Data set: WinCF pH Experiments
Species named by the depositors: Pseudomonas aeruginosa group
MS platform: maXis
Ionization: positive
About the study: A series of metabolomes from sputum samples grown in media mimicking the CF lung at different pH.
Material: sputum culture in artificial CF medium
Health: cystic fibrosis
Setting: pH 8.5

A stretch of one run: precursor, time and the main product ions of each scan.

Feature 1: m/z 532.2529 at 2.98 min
229.1541=1000; 230.1578=316; 512.2436=255; 490.5568=188; 513.1953=188; 270.1313=183;
134.0826=171; 407.6818=164; 284.1211=161; 357.1369=157; 244.1294=154; 435.2361=154;
303.1633=152; 220.0649=149; 299.1377=149; 227.1032=147; 315.0558=145; 321.1573=145;
145.0643=142; 395.2002=140; 530.2385=140; 530.7153=137; 311.1831=135; 171.0923=133;
228.7748=130; 297.2052=130; 213.1577=128; 316.1462=128

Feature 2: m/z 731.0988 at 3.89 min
377.0481=1000; 355.0664=358; 378.0494=274; 379.0532=229; 297.0943=215; 399.0229=206;
371.1900=197; 634.6332=169; 401.2015=164; 359.1230=155; 380.0240=155; 489.2982=152;
728.4087=148; 166.0544=145; 601.0721=145; 512.9835=143; 563.0565=143; 599.8982=143;
632.0119=143; 223.1007=136; 377.1194=136; 381.1719=136; 483.0438=136; 253.0424=134;
604.6790=134; 261.0242=131; 287.1008=122; 262.0219=119

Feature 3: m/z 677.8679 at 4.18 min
371.1903=1000; 274.1454=249; 627.3289=181; 516.9176=174; 541.3052=174; 200.1742=172;
371.1488=172; 190.1007=169; 199.1897=162; 561.8597=160; 275.1533=146; 672.3036=146;
317.1731=144; 553.1954=144; 306.1509=140; 344.1803=140; 356.2212=137; 352.2256=133;
436.7182=130; 236.8945=128; 372.1944=128; 99.0827=126; 301.1457=124; 626.3336=124;
202.0686=119; 244.1110=119; 159.0625=114; 174.0826=114

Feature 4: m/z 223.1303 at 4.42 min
179.0583=1000; 207.0559=254; 129.0476=243; 153.0449=232; 152.0453=228; 121.0294=177;
171.0715=155; 178.9736=150; 149.1120=146; 170.9649=137; 175.8889=137; 180.1323=133;
98.9837=130; 158.9194=128; 197.0700=126; 143.0432=124; 116.9679=117; 135.0419=117;
208.0517=115; 209.0306=115; 120.0407=113; 170.0585=111; 180.0615=108; 209.0105=106;
156.9659=102; 210.0204=93; 137.0055=84; 150.0334=84

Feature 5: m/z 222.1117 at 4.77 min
179.0594=1000; 152.0487=236; 170.0606=159; 115.0581=136; 128.0634=128; 153.0410=126;
150.1026=122; 97.9855=119; 180.0603=116; 93.0242=107; 135.0788=102; 96.9355=97;
119.0800=95; 178.8088=88; 118.0367=81; 121.0622=79; 155.0590=79; 197.0659=79;
113.9604=76; 151.0407=71; 141.0227=62; 207.0495=59; 129.0405=48; 143.8410=48

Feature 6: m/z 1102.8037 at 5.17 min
562.8945=1000; 542.9131=583; 563.8986=511; 560.8984=472; 564.8945=444; 540.9147=408;
543.9238=241; 565.9020=185; 541.9221=151; 539.9081=97; 420.2231=80; 541.9896=79;
561.9008=79; 562.2552=76; 352.9757=75; 943.9867=71; 300.1804=69; 538.9341=69;
544.9265=69; 464.4879=66; 582.9006=66; 483.4767=65; 331.1949=60; 354.9490=59;
494.2533=59; 1102.8186=57; 203.1012=56; 320.1856=56

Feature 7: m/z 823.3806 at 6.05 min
437.1936=1000; 438.1990=261; 409.1759=125; 437.2430=115; 439.2048=79; 120.0873=62;
326.9614=58; 256.8162=53; 592.1725=52; 683.4145=50; 705.4036=50; 695.2668=47;
287.0437=46; 455.9634=46; 268.1876=45; 364.9098=45; 472.1016=43; 150.9747=42;
690.8762=42; 380.8617=41; 434.9956=41

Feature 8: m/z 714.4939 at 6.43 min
282.2780=1000; 437.1949=548; 438.1970=312; 283.2767=282; 300.2906=198; 252.2671=115;
389.2004=114; 577.5121=105; 437.2742=101; 281.1427=98; 576.4980=97; 547.2029=94;
356.9300=88; 285.2948=83; 282.1074=82; 301.3141=82; 490.1395=82; 577.5461=82;
477.1028=80; 302.3087=79; 136.0693=77; 321.3957=73; 385.1014=73; 404.2010=72;
589.4324=72; 169.1217=70; 263.1266=70; 303.1946=70

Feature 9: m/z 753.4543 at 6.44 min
437.1928=1000; 339.2490=293; 438.1964=186; 335.2191=177; 184.0717=139; 339.1687=137;
337.1016=127; 439.1981=99; 337.1953=94; 391.8283=90; 438.2765=87; 337.2358=86;
453.1873=83; 340.2556=82; 104.0688=79; 488.9858=77; 552.1514=77; 273.1418=76;
120.0863=72; 336.2273=71; 442.4897=71; 519.3282=71; 322.2122=70; 338.2042=70;
642.9928=70; 711.9327=70; 323.1871=68; 197.1284=67

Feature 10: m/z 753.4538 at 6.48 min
437.1942=1000; 339.2507=594; 438.1976=333; 337.2283=115; 439.2038=89; 340.2538=74;
337.1064=66; 335.2147=55; 258.8719=48; 625.3735=45; 119.0874=44; 165.1107=41;
206.1152=40

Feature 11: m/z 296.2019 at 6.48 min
184.0742=1000; 159.0665=403; 185.0819=286; 186.0866=144; 296.2000=125; 160.0724=114;
172.0740=106; 168.0794=85; 146.0625=74; 79.0516=73; 151.1116=73; 185.1100=71;
120.0887=69; 183.0667=67; 110.1101=63; 135.1147=63; 226.9355=63; 239.1178=63;
123.1137=61; 100.0685=60; 210.0926=57; 48.0589=56; 98.9738=56; 250.9284=56;
120.0386=55; 162.0547=55; 156.9759=54; 198.1179=54

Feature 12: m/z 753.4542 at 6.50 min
437.1932=1000; 339.2501=504; 438.1952=336; 337.2006=114; 337.2265=108; 340.2531=95;
315.0666=59; 286.1353=55; 439.1970=55; 184.0757=53; 311.1692=53; 138.9812=52;
121.0819=51; 168.0664=51; 435.8378=51; 303.1462=50; 435.1907=50; 436.1699=48;
337.1066=46; 448.3217=46; 659.1175=46; 695.3510=46; 148.0024=45; 359.2100=45;
555.4979=45; 671.5666=45; 633.0524=44; 185.0775=43

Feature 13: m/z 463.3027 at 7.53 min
463.3004=1000; 377.2505=110; 85.0999=105; 294.3203=103; 239.0806=95; 229.1506=91;
390.2914=91; 150.1331=88; 186.0856=88; 121.0664=83; 378.2047=82; 238.1165=81;
247.1169=79; 268.2948=79; 308.2443=78; 127.0350=73; 207.0979=73; 258.0343=73;
264.2629=73; 136.9310=72; 383.1847=72; 264.9743=69; 77.0319=68; 182.0582=68;
309.2957=68; 337.1654=67; 127.0978=66; 156.0754=66

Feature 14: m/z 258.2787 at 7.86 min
175.0627=1000; 147.0657=587; 146.0581=406; 188.0696=202; 176.0610=121; 133.0501=110;
172.0742=103; 186.0510=95; 130.0614=93; 184.0865=79; 109.1071=69; 59.9827=65;
197.1065=65; 159.0650=63; 163.0585=62; 106.0597=61; 147.1163=61; 119.0726=59;
95.0794=58; 246.1246=58; 105.0684=57; 148.0648=56; 122.0881=55; 136.0835=55;
197.1874=55; 240.1057=55; 118.9652=52; 161.0467=52

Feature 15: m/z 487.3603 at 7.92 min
487.3588=1000; 125.0957=147; 392.1752=143; 170.9910=138; 149.1315=131; 291.2419=116;
114.0900=111; 140.0636=111; 140.8292=107; 264.2664=107; 86.0894=105; 398.8045=103;
184.0729=102; 363.2486=102; 337.2017=98; 485.3186=98; 361.3195=96; 165.1107=94;
188.0397=94; 209.0882=94; 339.3514=94; 443.3311=94; 119.0865=93; 126.9411=93;
283.2641=93; 301.1662=93; 201.0272=89; 258.2741=87

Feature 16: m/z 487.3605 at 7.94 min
487.3621=1000; 229.0274=119; 184.0755=113; 135.0072=108; 247.2046=107; 392.3758=99;
448.2624=99; 162.0192=97; 101.0572=96; 231.0111=96; 175.1463=89; 119.0800=88;
224.2364=88; 313.2131=86; 322.3018=86; 124.0617=85; 317.2932=85; 164.9268=82;
235.2024=82; 469.3931=82; 437.2995=80; 191.1022=78; 319.2898=78; 444.3989=78;
353.0689=77; 307.1705=75; 366.2361=75; 445.1031=75

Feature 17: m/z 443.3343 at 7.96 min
443.3325=1000; 92.8997=116; 149.0222=109; 151.9534=105; 220.8766=103; 271.2105=103;
279.1175=103; 400.3263=103; 187.0760=102; 321.2393=100; 97.0354=98; 169.9787=98;
428.1695=98; 263.1398=96; 95.0832=93; 151.0798=93; 165.1234=91; 247.2421=91;
365.2973=91; 121.0615=89; 136.0788=89; 184.0756=89; 242.1643=89; 140.0730=88;
319.1691=88; 259.1662=86; 85.0193=82; 217.1699=82

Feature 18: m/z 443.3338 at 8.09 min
443.3344=1000; 86.0987=74; 157.0806=41; 337.2165=37; 217.1232=37; 109.1011=34;
175.0360=34; 282.1346=34; 185.0696=33; 368.3356=32; 124.9313=31; 335.2810=30;
130.0803=29; 134.1541=29; 151.1068=29; 119.0779=28; 337.2713=28; 121.0951=28;
399.3131=28; 229.1721=27; 261.1362=27; 423.9601=27; 441.2886=27; 338.3454=27;
264.2666=26; 118.0844=26; 161.1275=26; 291.2217=26

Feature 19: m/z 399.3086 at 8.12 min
399.3075=1000; 296.2972=120; 135.1114=117; 103.0353=111; 245.2253=108; 109.0998=104;
100.0388=101; 188.0672=101; 93.0646=98; 189.1674=94; 95.0503=92; 326.2110=92;
121.0755=91; 132.0968=91; 271.1192=87; 142.0895=85; 379.3245=84; 81.0633=82;
131.0798=82; 268.2986=82; 255.2389=81; 264.2719=81; 298.2746=81; 104.1015=79;
264.3055=79; 315.1656=79; 95.0799=76; 111.1054=76

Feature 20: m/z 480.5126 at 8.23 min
480.5148=1000; 254.2843=404; 184.0701=244; 228.2323=229; 258.2805=229; 140.0683=205;
465.3498=205; 301.1352=177; 229.2471=166; 256.2764=164; 163.0888=160; 177.1250=160;
146.0620=156; 283.3143=149; 182.0933=143; 127.0778=140; 223.0718=138; 175.1463=136;
282.3262=136; 289.1424=134; 464.5171=134; 465.5296=134; 89.0583=132; 257.2651=127;
85.0945=125; 403.3348=125; 141.0888=123; 284.2958=123

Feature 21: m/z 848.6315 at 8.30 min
184.0720=1000; 662.6189=124; 366.1414=107; 808.0036=91; 560.4940=89; 848.6364=83;
592.5406=80; 845.7002=77; 142.1297=67; 845.7616=67; 567.2060=66; 669.6392=66;
661.6100=64; 133.0860=64; 166.8035=63; 186.0732=61; 444.2777=58; 122.9814=57;
177.1168=57; 353.2747=57; 575.4972=57; 314.1816=55; 616.5123=55; 846.6913=55;
185.0685=54; 89.0603=52; 264.2772=52; 316.2921=51

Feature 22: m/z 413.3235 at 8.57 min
413.3271=1000; 184.0722=167; 192.1894=129; 124.9979=121; 109.1029=109; 118.0865=109;
189.0497=108; 398.3285=106; 112.0839=105; 133.1002=105; 245.2210=102; 95.0852=97;
105.0691=97; 215.0689=95; 237.2220=92; 219.2137=89; 289.2946=89; 107.0796=87;
191.0612=87; 369.2823=87; 252.2654=86; 140.9803=84; 147.1187=83; 86.0913=81;
174.0537=81; 235.2056=81; 312.1940=81; 333.3183=81

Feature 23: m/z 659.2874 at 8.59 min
659.2874=1000; 520.5081=277; 329.2406=165; 379.2852=161; 264.2732=159; 301.1417=146;
375.2844=143; 333.2524=142; 363.2864=130; 123.1093=127; 302.1548=119; 305.2041=119;
503.4963=110; 583.2400=110; 133.0786=108; 359.2664=108; 639.3157=107; 148.0846=103;
603.7803=99; 343.2109=96; 400.3303=95; 133.1061=94; 329.1216=91; 582.2558=88;
137.1196=84; 194.1259=84; 184.0729=83; 186.0930=83

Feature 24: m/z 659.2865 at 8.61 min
659.2857=1000; 520.5027=185; 379.2898=150; 582.2341=133; 303.2257=113; 583.2484=98;
302.1390=96; 140.0682=95; 264.2668=89; 119.0857=84; 639.3143=84; 335.2261=80;
526.1851=65; 323.1982=64; 387.1860=64; 368.3048=62; 135.0904=60; 204.0826=59;
561.5342=59; 126.0513=57; 263.1232=56; 166.0443=55; 300.2148=55; 419.2619=54;
503.3274=54; 131.0956=53; 184.0729=53; 191.1820=53

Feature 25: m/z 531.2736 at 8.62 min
119.0837=1000; 263.1221=286; 107.0828=206; 133.0642=164; 529.3608=157; 529.4316=135;
108.0878=118; 122.0660=112; 250.1229=112; 277.2443=112; 178.0574=109; 251.1655=106;
419.2700=106; 526.3010=106; 111.0403=104; 184.0719=104; 423.2765=104; 207.1238=102;
291.2303=102; 333.2419=101; 529.2968=101; 121.0163=97; 221.1928=97; 138.0500=95;
195.0660=94; 276.2324=94; 120.0896=90; 359.2174=90

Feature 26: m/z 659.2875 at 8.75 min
659.2882=1000; 583.2493=108; 639.3198=39; 582.2512=38; 640.3166=34; 502.5009=32;
638.3146=31; 637.3013=28; 184.0703=25; 264.2682=24; 338.0260=23; 389.3069=22;
413.0699=22; 520.5068=21; 584.2601=21; 333.1985=20; 198.1431=20; 86.1079=19;
561.4120=19; 335.2153=19; 517.4553=19; 311.2512=18; 119.0840=18; 581.2478=18;
111.1095=17; 107.0569=17; 238.1843=17; 394.0943=17

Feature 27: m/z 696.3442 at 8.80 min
659.2881=1000; 637.3079=552; 581.2417=490; 638.3094=259; 525.1769=217; 582.2491=189;
660.2860=139; 639.3102=80; 184.0737=68; 526.1866=62; 393.0922=48; 637.3939=46;
337.0296=43

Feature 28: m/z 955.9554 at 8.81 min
637.3038=1000; 319.2611=650; 321.2369=417; 638.3056=391; 659.2861=329; 323.1907=282;
319.2251=213; 317.2084=206; 319.1606=192; 318.1721=174; 615.5699=167; 305.2437=160;
313.1888=160; 676.2677=157; 247.1985=153; 321.1270=148; 505.2740=144; 322.2021=139;
339.2929=137; 182.8721=134; 210.1157=127; 321.1900=127; 325.2759=127; 615.4836=125;
319.1877=123; 461.2976=123; 479.4424=123; 600.8632=123

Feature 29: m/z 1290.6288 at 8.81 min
654.3293=1000; 637.3051=673; 655.3385=581; 638.3074=521; 659.2864=323; 1273.5743=194;
639.3064=172; 720.5681=153; 721.2673=142; 1273.6226=135; 657.3412=131; 657.4825=131;
699.4614=131; 755.3521=131; 637.1401=129; 659.7761=129; 1273.5948=125; 204.0855=123;
678.3111=123; 656.3450=120; 366.1490=118; 628.5243=116; 660.2937=116; 309.1877=110;
440.2061=110; 624.6730=110; 642.5001=108; 246.7830=105

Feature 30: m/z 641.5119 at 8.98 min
641.5117=1000; 260.1624=735; 184.0726=534; 339.2950=397; 89.0565=367; 83.0820=363;
359.2657=325; 509.5680=325; 280.8172=299; 392.0572=291; 286.3108=286; 333.2456=286;
144.0731=282; 347.2609=282; 399.1222=282; 109.1008=273; 228.1649=273; 311.2814=273;
363.2405=273; 333.2710=265; 342.3535=265; 310.2774=261; 343.2183=261; 217.1963=256;
286.3437=256; 580.0218=256; 283.1136=252; 319.1159=252
